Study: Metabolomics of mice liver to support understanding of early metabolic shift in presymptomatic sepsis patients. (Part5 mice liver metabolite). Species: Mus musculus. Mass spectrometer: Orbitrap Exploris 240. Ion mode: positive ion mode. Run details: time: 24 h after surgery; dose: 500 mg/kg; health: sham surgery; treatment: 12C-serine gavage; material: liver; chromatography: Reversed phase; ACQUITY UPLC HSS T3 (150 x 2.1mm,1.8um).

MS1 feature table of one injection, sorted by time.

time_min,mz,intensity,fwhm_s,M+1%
7.18,830.356,1.2e5,5,-
7.20,711.088,7.2e5,3,-
7.20,711.188,6.9e5,3,-
7.20,710.888,5.5e5,3,67
7.20,790.208,5.4e5,3,-
7.20,711.288,5.1e5,3,-
7.20,621.394,4.1e5,3,-
7.20,789.651,3.6e5,3,220
7.20,713.391,2.4e5,4,-
7.20,756.749,1.5e5,3,-
7.20,840.480,1.2e5,4,-
7.20,130.963,1.1e5,82,-
7.21,789.763,5.5e5,4,127
7.21,888.480,3.4e5,3,-
7.21,643.407,3.4e5,3,-
7.21,117.091,3.0e5,6,-
7.21,857.986,2.7e5,3,61
7.21,686.791,2.6e5,3,-
7.21,713.185,2.4e5,3,-
7.21,888.856,2.1e5,3,-
7.22,273.167,5.3e5,5,-
7.22,858.235,3.1e5,3,-
7.22,686.591,2.7e5,3,-
7.22,207.159,2.6e5,5,-
7.22,686.992,2.6e5,3,-
7.22,111.092,1.9e5,72,-
7.22,215.128,1.2e5,3,-
7.22,141.102,1.2e5,46,-
7.23,211.133,2.6e5,9,-
7.23,197.117,2.2e5,7,-
7.23,127.112,1.8e5,3,-
7.23,207.099,1.6e5,4,-
7.23,75.044,1.4e5,11,-
7.23,226.952,1.3e5,5,-
7.24,709.840,7.2e5,3,-
7.24,709.696,6.0e5,3,-
7.24,827.647,5.0e5,3,-
7.24,121.049,4.8e5,3,-
7.24,710.127,4.5e5,3,-
7.24,812.173,4.1e5,3,-
7.24,871.327,3.3e5,5,-
7.24,101.060,3.3e5,7,-
7.24,710.272,3.0e5,3,-
7.24,839.650,2.5e5,3,132
7.24,839.817,2.4e5,5,-
7.24,235.154,1.6e5,3,-
7.24,131.107,1.3e5,3,-
7.25,746.852,5.1e5,3,-
7.25,871.160,5.0e5,5,-
7.25,746.709,4.3e5,3,-
7.25,870.992,4.3e5,3,-
7.25,830.316,4.1e5,3,98
7.25,812.316,2.2e5,4,-
7.25,711.985,2.2e5,3,-
7.25,710.651,2.1e5,3,-
7.25,196.170,1.4e5,170,-
7.26,336.165,4.7e5,3,-
7.26,189.037,3.3e5,3,-
7.26,173.961,1.2e5,20,-
7.27,151.112,6.5e5,3,-
7.27,223.130,6.2e5,3,-
7.27,133.101,5.3e5,3,-
7.27,181.071,4.5e5,3,-
7.27,163.060,4.3e5,3,-
7.27,93.070,3.6e5,3,-
7.27,104.963,2.0e5,175,-
7.28,203.128,6.1e5,3,-
7.28,202.144,5.5e5,3,-
7.28,183.102,4.2e5,7,-
7.28,171.102,4.1e5,3,-
7.32,185.115,7.5e5,3,-
7.32,195.099,7.3e5,3,-
7.33,173.117,4.7e5,5,-
7.33,109.101,4.2e5,9,-
7.35,808.226,4.0e5,6,-
7.36,834.042,5.6e5,3,-
7.37,903.961,7.2e5,3,-
7.39,866.905,6.5e5,3,-
7.39,841.965,6.3e5,5,-
7.39,207.159,6.2e5,3,-
7.39,768.588,4.0e5,4,-
7.42,804.815,7.1e5,5,118
7.45,744.254,5.9e5,4,-
7.46,828.225,4.2e5,4,-
7.47,747.423,6.8e5,5,-
7.47,798.241,5.7e5,5,-
7.49,771.036,6.1e5,3,-
7.49,203.086,5.3e5,18,-
7.53,155.107,5.6e5,22,-
7.57,197.152,6.7e5,3,-
7.58,236.162,6.8e5,3,-
7.58,109.065,5.5e5,4,-
7.58,315.134,3.6e5,3,-
7.58,151.112,3.4e5,9,-
7.58,776.530,3.4e5,5,-
7.59,782.192,4.2e5,7,-
7.59,183.102,2.6e5,11,-
7.59,227.127,2.6e5,5,-
7.62,225.110,4.7e5,3,-
7.62,238.179,3.8e5,5,-
7.62,217.143,3.1e5,4,-
7.63,213.148,2.8e5,6,-
7.65,549.343,7.3e5,3,-
7.66,205.122,6.5e5,3,-
7.66,241.141,6.0e5,3,-
7.66,186.149,5.5e5,5,-
7.66,187.133,3.8e5,3,-
7.66,201.148,3.1e5,6,-
7.67,337.116,7.5e5,3,-
7.67,315.134,7.0e5,3,-
7.67,144.138,6.8e5,3,-
7.67,169.122,2.6e5,5,-
7.67,271.190,2.3e5,7,-
7.67,382.837,2.1e5,11,-
7.68,384.296,6.2e5,4,-
7.68,367.269,5.3e5,4,-
7.69,123.117,2.3e5,6,-
7.69,264.873,2.1e5,6,-
7.69,353.266,1.9e5,5,-
7.73,192.138,4.6e5,3,-
7.73,226.951,2.1e5,65,-
7.75,199.180,4.1e5,5,-
7.76,95.086,7.6e5,5,-
7.76,133.101,4.4e5,3,-
7.76,289.141,2.5e5,3,-
7.78,255.158,4.4e5,7,-
7.79,195.138,4.1e5,8,-
7.79,241.178,4.0e5,3,-
7.79,217.144,2.8e5,3,-
7.79,221.154,2.1e5,3,-
7.81,346.222,7.5e5,3,-
7.81,191.164,3.8e5,3,-
7.81,219.138,2.8e5,4,-
7.82,237.079,5.5e5,3,-
7.82,215.164,4.2e5,5,-
7.82,267.195,2.0e5,3,-
7.82,269.174,1.8e5,24,-
7.82,308.900,1.7e5,3,-
7.84,237.157,7.6e5,3,-
7.84,241.141,4.9e5,3,-
7.84,240.196,4.6e5,3,-
7.84,201.149,4.3e5,3,-
7.84,183.138,3.2e5,13,-
7.84,99.044,1.6e5,3,-
7.85,170.154,7.2e5,3,-
7.85,308.170,6.2e5,4,-
7.86,317.243,6.8e5,3,-
7.86,81.070,4.6e5,5,-
7.86,237.147,3.9e5,6,-
7.86,102.091,3.6e5,5,-
7.86,185.154,2.7e5,6,-
7.86,281.174,1.9e5,5,-
7.86,169.122,1.7e5,36,-
7.87,442.338,4.8e5,5,-
7.87,268.238,1.9e5,4,-
7.87,236.072,1.3e5,7,-
7.88,350.987,6.5e5,3,-
7.88,348.990,6.0e5,3,-
7.88,254.994,6.0e5,3,-
7.88,98.984,5.1e5,3,-
7.88,176.989,4.3e5,3,-
7.89,392.228,5.7e5,3,-
7.89,782.569,3.6e5,3,-
7.89,226.123,3.0e5,3,-
7.89,450.825,1.8e5,56,-
7.89,203.081,1.7e5,9,-
7.89,331.284,1.6e5,5,-
7.89,226.141,1.4e5,55,-
7.90,244.206,4.1e5,3,-
7.91,308.186,4.0e5,3,-
7.91,207.174,1.8e5,11,-
7.92,197.154,3.1e5,20,-
7.92,266.139,3.0e5,3,-
7.92,210.185,2.7e5,3,-
7.92,169.086,1.5e5,53,-
7.92,85.065,1.3e5,6,-
7.93,202.180,6.8e5,3,-
7.93,242.211,4.7e5,4,-
7.93,116.107,1.6e5,84,-
7.93,222.112,1.5e5,56,-
7.93,181.159,1.5e5,5,-
7.96,163.075,1.7e5,4,-
7.97,396.274,3.1e5,3,-
7.97,135.080,2.5e5,3,-
7.97,71.086,1.4e5,3,-
7.98,97.101,5.7e5,5,-
7.98,309.204,5.1e5,5,-
7.98,177.127,3.5e5,5,-
7.98,277.179,3.3e5,5,-
7.98,187.148,3.1e5,3,-
7.98,179.107,2.9e5,8,-
7.98,205.159,2.6e5,5,-
7.99,427.317,3.3e5,3,-
7.99,223.169,2.6e5,24,-
7.99,449.299,1.6e5,3,-
8.00,213.148,2.8e5,12,-
8.00,388.254,1.2e5,7,-
8.01,307.188,2.7e5,3,-
8.01,339.214,2.4e5,3,-
8.01,213.185,2.2e5,19,-
8.01,241.143,2.0e5,3,-
8.01,301.141,1.3e5,46,-
8.01,227.127,1.2e5,22,-
8.02,318.281,4.3e5,3,-
8.02,490.265,3.9e5,3,-
8.02,297.242,2.9e5,4,-
8.02,285.206,2.6e5,5,-
8.02,267.195,2.5e5,11,-
8.02,500.380,1.8e5,4,-
8.02,236.072,1.2e5,8,-
8.03,295.190,4.3e5,3,-
8.03,198.185,3.5e5,4,-
8.03,299.062,2.7e5,7,-
8.03,287.233,1.8e5,3,-
8.03,151.112,1.2e5,4,-
8.04,376.298,6.7e5,20,-
8.05,359.316,5.4e5,13,-
8.05,341.305,3.0e5,11,-
8.05,333.300,1.4e5,52,-
8.06,227.201,6.6e5,4,-
8.06,319.175,3.4e5,3,-
8.06,384.275,3.2e5,5,-
8.06,369.384,3.0e5,20,-
8.06,217.106,1.6e5,49,-
8.06,371.315,1.5e5,10,-
8.08,184.170,3.7e5,3,-
8.08,119.086,3.6e5,4,-
8.08,437.194,1.9e5,3,-
8.08,117.091,1.5e5,25,-
8.09,219.138,5.3e5,3,-
8.09,173.154,4.1e5,4,-
8.09,620.363,4.1e5,3,-
8.09,271.188,2.6e5,5,-
8.09,115.112,2.0e5,3,-
8.09,83.060,1.4e5,45,-
8.10,254.211,4.4e5,3,-
8.10,258.279,2.4e5,3,-
8.11,230.248,6.6e5,3,-
8.11,214.253,4.8e5,4,-
8.11,193.159,2.2e5,9,-
8.11,115.038,1.3e5,8,-
8.11,267.157,1.3e5,4,-
8.11,183.138,1.2e5,14,-
8.11,84.081,1.2e5,25,-
8.12,283.188,3.1e5,3,-
8.12,175.148,1.7e5,6,-
8.12,230.183,1.2e5,3,-
8.12,176.972,1.0e5,7,-
8.12,127.112,9.5e4,6,-
8.13,253.180,4.6e5,5,-
8.13,143.070,4.1e5,3,-
8.13,331.217,3.5e5,4,-
8.13,111.044,2.6e5,3,-
8.13,377.301,1.9e5,18,-
8.13,226.217,1.7e5,3,-
8.13,153.091,1.5e5,42,-
8.13,183.078,1.2e5,12,-
8.13,228.232,1.1e5,12,-
8.14,706.329,4.4e5,3,-
8.14,135.117,4.0e5,4,-
8.14,177.127,3.8e5,5,-
8.14,153.127,3.1e5,4,-
8.14,430.347,3.1e5,3,-
8.14,253.141,2.9e5,5,-
8.14,200.237,2.8e5,3,-
8.14,149.132,2.3e5,3,-
8.14,244.191,1.8e5,6,-
8.14,141.091,1.2e5,41,-
8.14,151.112,1.1e5,5,-
8.14,91.054,1.0e5,9,-
8.14,263.889,1.0e5,12,-
8.15,304.894,4.4e5,76,-
8.15,294.206,4.2e5,3,-
8.15,149.060,2.8e5,3,-
8.15,219.174,2.7e5,7,-
8.15,221.190,2.0e5,3,-
8.15,294.183,1.9e5,3,-
8.15,239.201,1.8e5,5,-
8.15,85.065,1.3e5,43,-
8.15,197.190,1.2e5,7,-
8.15,595.366,1.1e5,3,-
8.16,272.259,1.3e5,4,-
8.16,146.081,1.0e5,8,-
8.17,387.193,3.2e5,3,-
8.17,182.009,2.1e5,3,-
8.17,98.096,1.2e5,21,-
8.17,247.227,1.1e5,11,-
8.17,113.096,1.0e5,12,-
8.19,298.877,1.2e5,45,-
8.19,120.102,1.1e5,7,-
8.19,115.038,1.0e5,7,-
8.21,451.353,3.3e5,3,-
8.21,252.172,2.9e5,3,-
8.21,219.138,1.6e5,4,-
8.21,186.149,1.3e5,44,-
8.21,177.993,1.1e5,6,-
8.21,269.248,1.1e5,36,-
8.22,311.128,5.1e5,3,-
8.22,135.080,3.2e5,4,-
8.22,223.075,3.2e5,3,-
8.22,356.186,2.7e5,3,-
8.22,363.099,2.3e5,4,-
8.22,245.100,1.9e5,59,-
8.22,217.162,1.9e5,9,-
8.22,100.112,1.5e5,60,-
8.22,654.259,1.1e5,6,-
8.23,230.248,4.7e5,4,-
8.23,211.133,1.0e5,6,-
8.23,427.267,9.5e4,5,-
8.24,177.055,7.3e5,3,-
8.24,251.128,4.7e5,3,-
8.24,163.039,4.1e5,5,-
8.24,689.929,3.4e5,3,-
8.24,129.127,3.2e5,3,-
8.24,203.081,1.0e5,8,-
8.25,645.902,7.1e5,3,-
8.25,263.081,4.2e5,4,-
8.25,399.236,9.7e4,7,-
8.25,72.044,8.2e4,6,-
8.26,304.300,6.7e5,3,-
8.26,229.143,5.7e5,3,-
8.26,342.170,2.8e5,3,-
8.27,224.063,6.3e5,3,-
8.27,332.120,5.3e5,3,-
8.27,430.888,5.1e5,3,-
8.27,225.060,5.0e5,3,-
8.27,298.082,4.4e5,3,-
8.27,432.885,3.6e5,3,-
8.27,343.209,2.3e5,3,-
8.27,454.867,2.3e5,3,-
8.27,107.086,1.6e5,49,-
8.27,248.900,8.5e4,5,-
8.28,268.227,7.2e5,5,-
8.28,299.062,6.1e5,3,-
8.28,788.479,5.1e5,3,-
8.28,288.253,4.6e5,3,-
8.28,832.505,3.3e5,3,-
8.28,428.891,2.9e5,3,-
8.28,452.870,2.5e5,3,-
8.28,285.242,1.2e5,36,-
8.28,432.280,1.1e5,13,-
8.28,425.363,9.6e4,12,-
8.30,700.427,5.4e5,3,-
8.30,656.401,4.5e5,3,-
8.30,243.195,1.9e5,9,-
8.30,290.209,1.8e5,5,-
8.30,524.322,1.7e5,3,-
8.30,565.567,8.7e4,13,-
8.31,304.191,2.0e5,3,-
8.31,439.353,1.9e5,3,-
8.32,689.427,6.1e5,3,61
8.32,325.201,5.1e5,4,-
8.32,711.440,2.9e5,5,66
8.32,567.364,1.5e5,3,-
8.32,236.072,1.1e5,36,-
8.33,185.154,4.4e5,3,-
8.33,337.271,3.9e5,11,-
8.33,167.143,3.9e5,4,-
8.33,279.195,2.6e5,3,-
8.33,267.157,2.3e5,3,-
8.33,151.112,1.2e5,28,-
8.33,177.993,1.0e5,3,-
8.34,135.117,4.4e5,4,-
8.34,153.127,3.1e5,4,-
8.34,121.101,1.5e5,22,-
8.34,244.227,1.5e5,3,-
8.34,88.112,1.2e5,66,-
8.34,125.096,1.2e5,36,-
8.34,291.253,1.2e5,16,-
8.34,444.808,9.4e4,28,-
8.35,310.201,6.2e5,3,-
8.35,315.157,3.1e5,3,-
8.35,237.185,2.5e5,9,-
8.35,158.096,1.3e5,20,-
8.35,146.974,1.2e5,33,-
8.36,297.204,6.3e5,62,-
8.36,920.558,5.8e5,3,53
8.36,221.117,4.4e5,5,-
8.36,272.258,4.4e5,3,-
8.36,964.583,3.2e5,3,-
8.36,277.180,2.5e5,5,-
8.36,307.248,2.4e5,5,-
8.37,101.023,5.4e5,3,-
8.37,682.290,5.1e5,60,-
8.37,211.169,4.6e5,10,-
8.37,460.781,2.3e5,5,-
8.37,416.757,2.3e5,3,-
8.37,157.086,2.2e5,3,-
8.37,394.743,2.1e5,3,-
8.37,90.091,1.4e5,67,-
8.37,512.795,1.2e5,7,-
8.37,295.226,1.2e5,32,-
8.37,413.266,1.2e5,40,-
8.37,399.236,9.8e4,24,-
8.37,368.425,9.3e4,19,-
8.37,189.978,8.7e4,13,-
8.38,436.269,4.6e5,3,-
8.38,269.173,4.1e5,3,-
8.38,119.034,3.8e5,3,-
8.38,115.039,2.2e5,5,-
